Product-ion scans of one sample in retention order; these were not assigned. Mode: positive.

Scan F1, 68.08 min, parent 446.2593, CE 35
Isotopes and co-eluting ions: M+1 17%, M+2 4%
(194.9720,39)
(199.0675,24)
(202.7790,40)
(267.1775,21)
(274.0119,44)
(281.9989,21)
(282.9076,25)
(288.9232,27)
(313.1691,37)
(321.0558,410)
(322.2120,999)
(343.0347,20)
(371.3664,33)
(382.1609,22)
(400.8140,95)
(407.9879,72)
(410.7655,57)
(411.6577,224)
(419.0508,39)
(428.2841,77)
(429.4411,796)
(430.2591,54)
(430.8732,26)

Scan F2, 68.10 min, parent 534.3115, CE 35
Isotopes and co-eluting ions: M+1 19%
(190.9817,95)
(234.8721,29)
(278.9299,55)
(367.1641,65)
(409.0825,999)

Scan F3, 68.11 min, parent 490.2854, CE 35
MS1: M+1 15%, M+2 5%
(146.9082,30)
(234.8740,30)
(235.9564,23)
(365.2368,647)
(366.1772,999)
(455.1458,33)
(455.9443,47)
(473.4782,81)

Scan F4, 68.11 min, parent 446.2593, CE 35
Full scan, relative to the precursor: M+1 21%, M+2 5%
(212.1874,53)
(221.1601,33)
(254.9102,27)
(256.3145,37)
(293.1483,21)
(313.1239,126)
(321.0931,574)
(322.1221,999)
(330.8425,33)
(337.3208,40)
(345.0522,46)
(370.0721,33)
(373.1082,27)
(376.9290,44)
(384.4223,44)
(389.3978,49)
(393.4326,27)
(396.2488,57)
(401.2119,189)
(403.7841,21)
(405.7381,29)
(411.6834,313)
(426.9742,34)
(429.4265,759)
(430.1383,159)
(430.9924,34)
(432.9236,62)

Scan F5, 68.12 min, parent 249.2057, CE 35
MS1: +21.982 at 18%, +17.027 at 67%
(100.9386,36)
(114.8976,398)
(117.0653,114)
(122.9650,22)
(173.1000,999)
(174.9421,116)
(188.8733,31)
(190.9922,61)
(193.0566,23)
(203.0511,75)
(221.0988,21)
(231.0961,297)

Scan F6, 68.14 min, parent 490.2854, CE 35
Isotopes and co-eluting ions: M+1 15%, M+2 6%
(365.0888,372)
(366.0772,999)
(454.9629,29)
(455.8242,35)
(472.8355,36)
(473.4522,35)

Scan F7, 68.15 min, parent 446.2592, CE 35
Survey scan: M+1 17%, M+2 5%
(134.1392,35)
(189.9137,42)
(211.0956,32)
(309.1100,27)
(313.0880,95)
(321.1811,550)
(322.1836,999)
(324.2402,23)
(333.0846,21)
(349.0467,28)
(366.7859,53)
(384.3390,90)
(387.3899,24)
(389.2239,57)
(401.0766,89)
(403.1055,43)
(408.9840,58)
(410.7885,127)
(411.8625,240)
(427.1456,52)
(429.3410,351)
(430.0056,95)
(430.8195,40)
(437.6886,29)

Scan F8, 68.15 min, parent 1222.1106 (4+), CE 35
(749.8911,80)
(766.9185,84)
(778.0530,67)
(816.4673,61)
(878.2229,358)
(879.4438,69)
(890.0350,130)
(959.9359,85)
(978.0260,118)
(979.0126,64)
(989.8557,415)
(1069.7692,111)
(1072.0920,78)
(1090.0837,999)
(1091.0208,245)
(1167.0474,89)
(1202.6890,55)
(1369.3353,158)
(1370.4855,102)
(1407.7900,105)
(1441.7308,57)
(1470.0668,119)
(1479.4122,56)
(1485.3162,285)
(1491.2487,322)
(1496.0421,69)
(1702.5455,83)
(1760.4001,111)

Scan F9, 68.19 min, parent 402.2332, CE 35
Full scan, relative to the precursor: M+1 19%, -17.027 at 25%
(147.1616,177)
(151.1024,135)
(151.9991,169)
(153.8318,137)
(173.0118,98)
(174.1901,228)
(204.8450,171)
(227.1782,171)
(261.2211,282)
(271.3196,154)
(275.2794,171)
(277.0757,376)
(283.1532,98)
(307.0956,220)
(308.6778,174)
(313.2510,472)
(319.0658,174)
(328.2970,283)
(342.1609,386)
(353.3542,86)
(355.2532,135)
(365.1175,117)
(366.0447,98)
(367.0943,191)
(370.3585,173)
(374.2707,178)
(383.4630,999)
(385.2787,989)

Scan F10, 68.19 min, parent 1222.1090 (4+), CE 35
(654.1927,178)
(753.9415,68)
(829.1698,90)
(865.8298,95)
(866.9926,65)
(878.0878,184)
(879.2717,68)
(890.0752,205)
(912.7638,221)
(978.0885,176)
(989.8647,705)
(990.4698,155)
(991.1301,217)
(1051.6798,119)
(1062.2019,130)
(1079.2793,87)
(1089.9371,999)
(1091.0353,255)
(1174.4940,128)
(1274.4584,646)
(1364.3528,358)
(1369.8359,147)
(1441.5946,195)
(1484.7947,217)
(1490.9553,270)
(1518.9871,194)
(1709.6189,79)
(1985.2786,68)

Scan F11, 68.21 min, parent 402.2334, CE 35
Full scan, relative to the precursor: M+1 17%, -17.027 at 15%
(123.0810,88)
(128.9744,87)
(146.0635,70)
(151.0082,116)
(156.9537,214)
(165.1527,66)
(204.8355,94)
(250.2361,66)
(271.0058,224)
(272.1578,354)
(301.3392,63)
(312.8228,410)
(315.6949,88)
(324.9641,185)
(330.3289,102)
(335.2005,59)
(339.3713,226)
(341.3774,170)
(345.3239,81)
(352.2245,64)
(353.2345,133)
(356.1902,102)
(357.2977,77)
(358.2818,136)
(366.9714,185)
(384.2858,815)
(385.1895,999)
(387.4197,109)

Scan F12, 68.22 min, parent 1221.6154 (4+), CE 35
(413.2904,143)
(866.9824,83)
(889.9034,79)
(977.8374,183)
(989.9221,495)
(990.8123,167)
(1045.5256,85)
(1083.3621,91)
(1090.0959,999)
(1091.0963,254)
(1175.9421,102)
(1176.6901,210)
(1180.3232,86)
(1274.7668,514)
(1275.3922,79)
(1276.7173,101)
(1342.3855,89)
(1381.0217,150)
(1408.3436,590)
(1436.3221,101)
(1442.2335,208)
(1479.3632,119)
(1485.4559,447)
(1491.6307,924)
(1492.6254,79)
(1517.8658,99)
(1674.6930,108)
(1910.9812,121)

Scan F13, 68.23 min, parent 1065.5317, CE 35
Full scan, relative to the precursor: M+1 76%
(683.2056,24)
(823.0858,40)
(867.3948,116)
(883.5590,28)
(885.2618,39)
(1000.1167,33)
(1011.0027,43)
(1029.2175,347)
(1047.3088,999)

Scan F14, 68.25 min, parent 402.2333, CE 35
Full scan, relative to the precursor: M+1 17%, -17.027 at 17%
(156.8659,34)
(217.1095,48)
(228.0054,28)
(239.0703,44)
(275.1723,35)
(277.1304,52)
(283.2748,38)
(310.2443,25)
(313.9662,21)
(327.1152,55)
(335.0881,22)
(339.2909,43)
(340.4041,999)
(341.2351,110)
(356.4232,76)
(358.2832,42)
(367.2469,85)
(384.4045,550)
(385.3056,196)

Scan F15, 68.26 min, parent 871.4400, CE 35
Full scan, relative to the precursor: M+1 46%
(587.4078,74)
(619.3239,197)
(673.4740,35)
(691.4339,108)
(708.7916,52)
(709.4410,999)
(733.4644,34)
(799.4568,27)
(817.3912,52)
(835.3298,66)
(853.3860,21)

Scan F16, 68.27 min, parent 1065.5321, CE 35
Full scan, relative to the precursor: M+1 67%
(851.6807,27)
(867.2124,50)
(867.8888,20)
(917.2665,20)
(1029.2262,281)
(1029.9255,29)
(1047.3496,999)

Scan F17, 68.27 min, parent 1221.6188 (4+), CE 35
(633.6328,40)
(678.2487,44)
(778.2098,48)
(866.0781,76)
(878.1428,102)
(889.9214,80)
(977.9111,39)
(978.9231,61)
(990.0045,205)
(1070.0624,64)
(1089.9651,513)
(1091.0973,101)
(1113.9968,102)
(1141.1965,45)
(1175.5789,284)
(1260.2433,34)
(1263.0963,107)
(1270.9341,38)
(1275.1243,130)
(1275.8364,40)
(1408.2286,133)
(1436.4449,36)
(1442.2437,58)
(1485.5150,394)
(1491.4594,999)
(1498.0851,45)
(1505.2518,36)
(1588.6407,80)

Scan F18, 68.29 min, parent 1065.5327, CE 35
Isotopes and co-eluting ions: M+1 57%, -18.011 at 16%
(791.3206,24)
(866.7189,29)
(867.4956,39)
(885.4049,31)
(899.7180,21)
(961.6093,33)
(965.0052,27)
(1029.3251,460)
(1047.3400,999)
(1048.3441,30)

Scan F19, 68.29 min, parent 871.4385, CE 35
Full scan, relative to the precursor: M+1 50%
(587.4490,45)
(619.4960,151)
(691.4482,129)
(709.3503,999)
(733.2795,33)
(817.5113,62)
(835.3900,51)
(853.1152,29)

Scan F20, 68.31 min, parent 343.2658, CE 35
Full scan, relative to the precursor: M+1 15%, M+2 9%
(307.2782,47)
(314.3768,117)
(325.1896,999)

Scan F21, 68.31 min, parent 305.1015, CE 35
(203.0836,999)

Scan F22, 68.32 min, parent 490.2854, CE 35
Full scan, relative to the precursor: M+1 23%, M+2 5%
(147.0928,25)
(234.8038,29)
(365.0693,999)
(454.0142,30)
(454.7367,42)
(472.2558,34)
(473.0658,43)

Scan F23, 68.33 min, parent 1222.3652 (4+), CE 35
(778.1213,70)
(789.6566,90)
(878.0575,238)
(890.0448,127)
(978.1481,165)
(990.0496,574)
(991.1536,291)
(1063.4119,108)
(1077.0205,135)
(1090.0228,999)
(1090.9077,102)
(1108.1176,64)
(1128.6401,76)
(1137.8433,174)
(1274.6543,259)
(1345.5986,64)
(1368.7277,182)
(1369.8590,184)
(1379.9000,103)
(1384.5243,128)
(1408.0848,645)
(1435.8816,224)
(1441.8707,224)
(1484.6221,202)
(1485.4613,115)
(1491.5217,336)
(1517.1780,152)
(1701.7903,117)

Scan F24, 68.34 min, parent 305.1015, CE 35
(203.0204,999)
(287.1326,28)

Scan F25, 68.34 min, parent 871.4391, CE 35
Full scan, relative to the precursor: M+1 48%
(587.2863,63)
(619.4171,193)
(673.4881,28)
(691.3428,115)
(709.4048,999)
(799.3513,20)
(817.5256,46)
(835.4642,75)
(853.3477,40)

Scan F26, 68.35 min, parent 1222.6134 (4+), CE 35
(561.0715,61)
(745.9877,74)
(778.0373,107)
(846.2662,64)
(878.1636,201)
(880.2123,66)
(890.0603,116)
(990.0203,280)
(1046.3214,88)
(1062.3867,74)
(1063.6155,102)
(1064.6041,107)
(1090.0634,750)
(1091.0754,105)
(1169.1743,136)
(1260.0564,103)
(1275.2183,305)
(1275.8544,170)
(1344.9675,62)
(1370.5126,94)
(1407.7361,107)
(1408.3458,75)
(1442.2561,81)
(1485.4594,187)
(1491.5803,999)
(1625.6957,83)
(1626.9594,66)
(1928.0375,81)

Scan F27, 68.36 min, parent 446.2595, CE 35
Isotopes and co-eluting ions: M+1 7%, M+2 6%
(203.0192,46)
(229.1768,31)
(238.8931,22)
(279.1076,31)
(304.0357,38)
(312.2465,32)
(315.1647,21)
(319.3369,29)
(321.0317,999)
(358.9963,45)
(362.2724,28)
(382.8775,27)
(384.4292,62)
(400.1996,47)
(402.2878,32)
(404.2076,25)
(405.7106,32)
(408.9504,30)
(411.2744,20)
(414.0821,41)
(427.9001,185)
(428.6649,471)
(429.3541,175)
(430.0782,27)

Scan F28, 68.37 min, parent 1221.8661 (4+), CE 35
(758.1428,84)
(778.3400,214)
(878.0626,527)
(964.1501,76)
(978.0083,331)
(989.9921,742)
(990.8857,120)
(1053.6174,85)
(1063.3103,133)
(1090.0283,999)
(1090.9636,176)
(1114.5269,75)
(1128.4144,68)
(1259.6547,96)
(1269.0522,185)
(1274.8281,284)
(1346.3119,116)
(1393.9506,94)
(1408.2377,111)
(1428.2583,170)
(1437.2426,118)
(1442.3149,216)
(1446.0652,106)
(1485.2156,503)
(1490.8038,310)
(1491.4944,169)
(1624.4666,87)
(1782.3646,96)

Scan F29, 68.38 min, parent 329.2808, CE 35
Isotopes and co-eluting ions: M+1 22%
(172.9901,21)
(196.9714,32)
(213.1959,34)
(225.1605,31)
(250.9054,81)
(251.9836,32)
(253.0092,110)
(255.0742,30)
(269.0915,71)
(270.0944,90)
(271.1296,23)
(283.1095,35)
(287.1849,44)
(287.9457,65)
(293.2331,54)
(297.2734,27)
(311.2652,999)
(312.3541,40)
(316.8018,25)

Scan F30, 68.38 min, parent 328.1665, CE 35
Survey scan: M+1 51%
(97.0441,54)
(110.9809,27)
(112.0494,22)
(128.9400,50)
(137.1454,21)
(141.1177,22)
(143.0713,48)
(145.0216,30)
(154.8939,22)
(199.0368,27)
(200.9026,30)
(227.0358,45)
(249.2464,47)
(250.2215,49)
(251.0228,35)
(269.1937,503)
(271.2405,37)
(281.2564,58)
(282.2486,25)
(286.0533,55)
(287.1336,68)
(291.3406,38)
(292.3586,56)
(300.3224,34)
(309.3570,747)
(310.3452,999)
(311.1655,124)
(314.2166,25)

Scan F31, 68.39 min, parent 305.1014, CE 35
(202.9870,999)
(286.9775,24)

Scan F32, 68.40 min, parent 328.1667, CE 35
(127.0894,26)
(142.9552,51)
(169.0976,27)
(197.1540,25)
(213.1420,72)
(214.0687,40)
(215.0937,28)
(227.1157,39)
(228.2658,21)
(249.2075,52)
(250.2177,29)
(266.8661,22)
(269.0997,461)
(286.1665,73)
(287.1094,26)
(291.3088,22)
(296.8677,24)
(299.3718,54)
(300.3639,42)
(309.1819,577)
(310.2361,999)
(311.1781,165)

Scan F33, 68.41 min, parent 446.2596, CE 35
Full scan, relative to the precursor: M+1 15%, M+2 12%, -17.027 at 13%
(133.0743,22)
(209.0893,43)
(213.9940,48)
(299.3479,29)
(321.1160,999)
(373.1719,48)
(378.9290,22)
(397.1487,54)
(399.9571,64)
(400.7688,68)
(404.7818,24)
(409.8412,49)
(410.7711,120)
(428.4342,421)
(429.3952,150)
(430.1088,73)

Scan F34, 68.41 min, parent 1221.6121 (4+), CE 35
(442.0084,97)
(758.0345,143)
(878.1818,113)
(977.8779,195)
(978.9191,225)
(989.9175,813)
(990.7313,121)
(1063.2830,114)
(1089.9382,655)
(1090.9906,309)
(1145.6240,127)
(1175.7590,91)
(1177.7098,157)
(1182.7590,199)
(1274.6353,113)
(1277.1659,98)
(1339.4978,119)
(1349.8336,126)
(1363.8715,232)
(1370.1085,244)
(1407.8507,302)
(1435.5621,108)
(1441.9111,94)
(1479.5508,301)
(1485.2362,533)
(1491.3231,999)
(1492.1652,137)
(1674.1603,127)

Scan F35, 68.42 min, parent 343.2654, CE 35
(307.2956,35)
(325.2851,999)

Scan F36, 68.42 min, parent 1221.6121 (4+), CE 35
(508.4052,49)
(778.2153,69)
(841.3596,81)
(861.6016,55)
(878.0782,118)
(895.3812,51)
(903.4233,88)
(978.6261,51)
(979.4052,58)
(989.9031,443)
(1090.0255,197)
(1090.9138,206)
(1114.3546,133)
(1266.0991,133)
(1269.4823,69)
(1274.9469,379)
(1275.7426,73)
(1370.5961,72)
(1442.8461,141)
(1466.1276,92)
(1478.9435,109)
(1485.8934,350)
(1486.5485,67)
(1487.4060,94)
(1491.8479,999)
(1492.7290,70)
(1522.2784,77)
(1820.7019,73)

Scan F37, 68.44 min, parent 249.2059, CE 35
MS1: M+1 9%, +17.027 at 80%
(101.0468,69)
(115.0426,256)
(116.9978,136)
(173.0641,999)
(175.0045,56)
(191.0217,31)
(193.1295,29)
(203.0287,29)
(207.1771,29)
(221.1223,63)
(231.1525,225)

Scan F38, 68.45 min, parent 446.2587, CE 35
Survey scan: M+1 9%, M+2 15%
(144.8182,25)
(178.8802,37)
(193.1337,23)
(213.1928,30)
(253.2211,43)
(278.1898,55)
(281.3484,27)
(299.1050,23)
(301.9558,27)
(304.2310,57)
(318.1639,41)
(321.0945,999)
(339.2114,36)
(341.2324,38)
(355.0955,103)
(368.7273,25)
(397.3192,78)
(400.2831,43)
(401.3083,26)
(404.9116,26)
(409.9517,200)
(410.7694,243)
(412.2115,36)
(415.0710,44)
(429.2116,449)
(432.3943,50)

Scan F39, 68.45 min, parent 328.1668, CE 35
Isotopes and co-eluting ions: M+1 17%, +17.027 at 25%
(109.0460,25)
(111.0890,24)
(123.1001,27)
(138.9513,29)
(140.9449,30)
(143.0424,26)
(150.8759,22)
(155.1366,28)
(199.0831,26)
(213.2327,37)
(215.2455,22)
(227.1024,55)
(249.0042,62)
(250.2447,26)
(252.0809,31)
(268.0263,51)
(269.1207,611)
(271.2689,30)
(282.1946,23)
(283.1060,42)
(286.2713,57)
(293.2567,24)
(297.1454,31)
(299.3177,56)
(300.3262,49)
(309.1957,576)
(310.3136,999)
(311.1858,139)

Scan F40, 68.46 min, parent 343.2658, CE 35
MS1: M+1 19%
(307.2675,37)
(314.3818,92)
(325.2285,999)

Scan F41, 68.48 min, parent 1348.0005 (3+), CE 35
(628.8082,137)
(775.7778,93)
(776.9270,206)
(1043.8413,97)
(1045.3563,149)
(1050.5450,52)
(1176.9086,132)
(1197.3394,140)
(1275.9510,53)
(1277.0975,168)
(1382.4429,186)
(1383.4741,875)
(1384.4225,98)
(1432.7037,255)
(1433.4872,232)
(1489.5482,324)
(1490.3783,838)
(1491.3225,58)
(1492.6476,114)
(1540.1851,55)
(1575.1204,56)
(1580.7274,52)
(1588.9847,56)
(1633.0839,999)
(1633.8922,211)
(1634.4923,76)
(1707.4225,48)
(1765.4447,82)

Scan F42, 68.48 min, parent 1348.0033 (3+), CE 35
(628.9275,82)
(776.8013,74)
(777.9211,68)
(875.2175,38)
(1044.6140,71)
(1045.5126,94)
(1091.5725,57)
(1138.7198,124)
(1177.2900,107)
(1178.1696,36)
(1227.1317,92)
(1228.0688,54)
(1276.6982,148)
(1277.6090,104)
(1278.3257,39)
(1383.5513,623)
(1384.4034,67)
(1433.0424,285)
(1433.7303,403)
(1434.3572,90)
(1489.3209,35)
(1490.5112,999)
(1491.3241,112)
(1625.4943,50)
(1633.1188,358)
(1633.7772,501)
(1634.3878,168)
(1765.3494,224)

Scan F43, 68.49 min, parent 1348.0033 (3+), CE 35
(514.3648,65)
(628.0321,80)
(629.3823,76)
(759.4297,78)
(777.2633,371)
(778.0073,91)
(1044.3170,96)
(1091.6593,98)
(1140.4976,79)
(1176.3022,304)
(1227.1410,158)
(1259.6262,133)
(1277.1104,76)
(1382.2794,235)
(1383.0664,108)
(1383.7708,76)
(1384.8812,133)
(1432.6654,312)
(1433.4027,787)
(1489.5129,739)
(1490.2621,731)
(1530.6169,72)
(1541.7869,71)
(1588.3221,83)
(1632.7379,999)
(1633.5845,115)
(1634.2745,133)
(1760.9073,73)

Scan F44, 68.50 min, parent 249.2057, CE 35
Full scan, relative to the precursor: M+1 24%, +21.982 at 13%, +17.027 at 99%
(100.8738,73)
(114.8533,307)
(116.9413,168)
(133.0334,20)
(172.9333,999)
(174.9509,75)
(189.1908,34)
(191.0162,23)
(193.0962,25)
(205.0266,28)
(221.0238,38)
(231.0367,324)

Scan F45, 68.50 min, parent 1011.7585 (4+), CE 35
(595.9509,124)
(627.4337,187)
(649.4489,130)
(758.9166,122)
(773.5682,126)
(795.2570,200)
(849.4166,147)
(880.5940,235)
(922.4911,151)
(923.2816,277)
(931.0883,225)
(932.3282,231)
(946.9100,90)
(993.5555,90)
(996.2057,261)
(1017.5958,331)
(1043.8422,107)
(1090.6643,322)
(1093.6567,105)
(1138.8799,451)
(1141.5928,267)
(1147.1014,147)
(1177.4440,999)
(1178.2903,169)
(1226.9147,226)
(1258.6919,209)
(1259.4751,191)
(1490.7653,228)

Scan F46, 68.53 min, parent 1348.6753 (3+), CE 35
(628.5057,80)
(629.4285,51)
(776.2894,67)
(777.0289,109)
(1043.8069,137)
(1044.9642,379)
(1061.5802,61)
(1062.9041,86)
(1138.7654,93)
(1177.7155,119)
(1198.1272,165)
(1276.3167,47)
(1277.2515,89)
(1382.9324,694)
(1383.8884,322)
(1432.5839,211)
(1433.3052,478)
(1434.0287,125)
(1489.9902,999)
(1490.7894,344)
(1493.1412,59)
(1539.6294,57)
(1588.2456,80)
(1624.0917,60)
(1626.9121,66)
(1633.1432,990)
(1633.9202,275)
(1668.5328,57)

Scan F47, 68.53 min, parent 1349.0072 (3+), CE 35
(629.2876,92)
(777.1095,170)
(1027.3413,48)
(1043.8660,42)
(1044.9807,255)
(1046.0144,45)
(1063.4895,40)
(1138.6460,49)
(1176.4023,54)
(1177.3156,116)
(1227.6522,101)
(1275.8009,97)
(1277.2336,148)
(1333.6113,51)
(1383.0042,242)
(1383.6714,529)
(1384.4645,76)
(1433.5471,400)
(1434.3536,99)
(1490.0784,253)
(1490.8286,999)
(1492.1715,58)
(1584.7528,47)
(1633.0702,205)
(1633.7738,879)
(1634.5702,79)
(1637.0920,48)
(1765.7311,71)

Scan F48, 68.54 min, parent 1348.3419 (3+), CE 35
(758.9656,41)
(775.7257,234)
(777.2493,123)
(1043.0994,72)
(1044.1410,75)
(1044.9353,154)
(1090.9116,55)
(1138.2069,138)
(1175.6803,101)
(1176.6320,60)
(1198.6702,54)
(1226.4612,149)
(1259.1705,58)
(1276.2788,66)
(1277.3730,138)
(1382.3978,205)
(1383.1522,332)
(1383.9434,119)
(1432.3608,372)
(1433.1116,219)
(1489.6124,999)
(1490.4406,895)
(1508.6133,40)
(1631.2128,72)
(1632.7759,533)
(1633.4855,326)
(1634.2303,129)
(1764.9781,75)

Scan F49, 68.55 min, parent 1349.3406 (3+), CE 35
(629.0083,40)
(777.0028,283)
(778.2601,87)
(1044.9258,255)
(1045.9471,139)
(1091.9451,86)
(1138.8625,58)
(1139.6310,60)
(1176.3455,61)
(1177.3430,98)
(1198.3851,53)
(1227.3145,61)
(1227.9613,46)
(1277.0052,148)
(1383.3108,152)
(1384.0376,459)
(1384.9425,45)
(1433.6425,358)
(1434.3966,375)
(1490.3414,541)
(1491.2198,999)
(1492.1685,51)
(1624.7633,38)
(1633.0131,106)
(1634.1068,928)
(1634.8285,128)
(1635.5847,46)
(1860.2301,40)

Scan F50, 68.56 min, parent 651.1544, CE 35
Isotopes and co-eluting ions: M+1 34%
(271.0280,999)
(403.1608,28)
(433.1396,45)
(475.2197,27)
(501.0705,21)
(519.1092,596)
(565.1077,65)

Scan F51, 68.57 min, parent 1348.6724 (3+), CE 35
(477.0974,43)
(776.5729,117)
(944.4117,69)
(1044.0615,137)
(1045.1292,194)
(1063.0341,77)
(1091.8291,50)
(1137.9866,86)
(1138.7820,115)
(1155.6082,47)
(1159.4779,49)
(1176.2335,121)
(1177.3727,139)
(1226.4282,78)
(1275.4249,82)
(1276.4150,56)
(1277.2296,122)
(1382.9282,440)
(1383.7064,562)
(1432.8903,375)
(1433.5292,315)
(1489.7748,634)
(1490.4092,834)
(1491.4657,58)
(1540.6165,59)
(1633.0739,999)
(1633.8871,192)
(1764.8448,69)

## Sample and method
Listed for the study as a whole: Petroselinum crispum, blank sample
MS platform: LTQ-FT (Thermo Fisher Scientific)
Sample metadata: tissue: shoot; treatment: greenhouse grown, 15N labeled; cultivar: Paramount
Dataset: LC-MS analysis of parsley
